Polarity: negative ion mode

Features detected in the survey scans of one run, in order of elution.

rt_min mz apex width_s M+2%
0.09 542.736 7.1e0 6 -
0.12 303.787 1.3e1 6 -
0.15 220.833 1.5e1 7 -
0.17 239.870 6.1e0 6 -
0.17 382.775 5.6e0 12 -
0.20 308.786 1.8e1 7 -
0.24 453.691 4.1e0 12 -
0.26 144.898 1.6e1 8 -
0.27 361.718 1.1e1 9 -
0.27 174.893 7.1e0 17 -
0.27 246.870 6.1e0 11 -
0.27 393.851 5.2e0 5 -
0.27 187.887 5.1e0 6 -
0.29 305.875 7.1e0 11 -
0.31 148.899 9.3e0 10 -
0.32 302.790 1.9e1 10 -
0.32 115.919 6.8e0 12 -
0.34 303.786 1.2e1 10 -
0.34 243.859 7.0e0 9 -
0.36 308.787 2.5e1 9 -
0.36 381.696 4.1e0 11 -
0.37 146.939 1.1e1 7 -
0.37 222.823 5.1e0 6 -
0.37 326.915 4.1e0 8 -
0.39 307.784 1.5e1 6 -
0.39 143.899 1.5e1 22 -
0.41 340.849 1.0e1 8 -
0.41 192.886 7.1e0 8 -
0.41 259.834 6.1e0 11 -
0.43 142.895 1.4e1 12 -
0.43 457.795 7.5e0 6 -
0.43 410.798 4.9e0 7 -
0.43 627.661 4.1e0 5 -
0.44 305.784 2.1e1 17 -
0.44 393.828 8.3e0 8 -
0.46 144.896 2.0e1 17 -
0.46 216.826 1.3e1 4 -
0.46 163.886 6.3e0 9 -
0.46 328.925 6.1e0 6 -
0.49 146.942 1.0e1 12 -
0.49 100.930 5.1e0 11 -
0.51 214.839 1.0e1 9 -
0.51 216.831 8.1e0 7 -
0.53 137.009 1.1e1 12 -
0.53 101.967 3.0e0 13 -
0.54 145.901 1.3e1 19 -
0.54 306.884 6.1e0 6 -
0.54 304.872 6.1e0 8 -
0.58 246.853 9.1e0 4 -
0.58 102.952 7.9e0 5 -
0.58 715.537 5.1e0 5 -
0.58 683.622 3.0e0 8 -
0.63 308.785 1.7e1 10 -
0.63 448.672 6.0e0 9 -
0.99 111.011 2.4e1 14 -
1.02 254.898 1.9e1 8 -
1.04 620.994 1.7e1 4 -
1.05 257.896 2.5e1 11 -
1.05 348.945 1.7e1 9 -
1.07 258.895 2.5e1 10 -
1.07 302.953 2.5e1 5 -
1.07 259.896 1.6e1 9 -
1.07 742.085 1.2e1 6 -
1.11 247.937 2.1e1 12 -
1.11 400.782 1.9e1 9 -
1.11 137.010 1.0e1 13 -
1.12 405.793 1.9e1 8 -
1.12 398.786 1.8e1 7 -
1.12 146.897 1.7e1 13 -
1.12 408.783 1.5e1 7 -
1.14 116.963 7.8e0 7 -
1.16 406.789 2.2e1 9 -
1.16 341.115 1.8e1 9 -
1.16 244.861 1.3e1 7 -
1.19 143.897 1.6e1 8 -
1.19 491.962 1.5e1 10 -
1.21 340.966 9.2e0 6 -
1.22 163.890 9.1e0 8 -
1.24 192.033 2.2e1 4 -
1.24 146.900 1.5e1 5 -
1.26 561.920 1.7e1 14 -
1.26 579.031 1.7e1 9 -
1.26 137.013 1.2e1 9 -
1.28 144.899 1.3e1 5 -
1.29 911.053 1.5e1 12 -
1.36 459.858 1.2e1 5 -
1.41 143.901 1.0e1 12 -
1.43 801.041 2.5e1 11 -
1.45 146.046 8.1e0 5 -
1.46 452.136 2.5e1 10 -
1.46 546.846 2.5e1 7 -
1.48 463.806 1.4e1 11 -
1.48 155.951 1.2e1 8 -
1.50 560.841 2.3e1 4 -
1.50 457.791 1.9e1 7 -
1.51 272.082 1.4e1 7 -
1.55 133.050 2.3e1 4 -
1.63 185.969 1.9e1 8 -
1.65 247.942 2.1e1 9 -
1.67 304.784 1.5e1 6 -
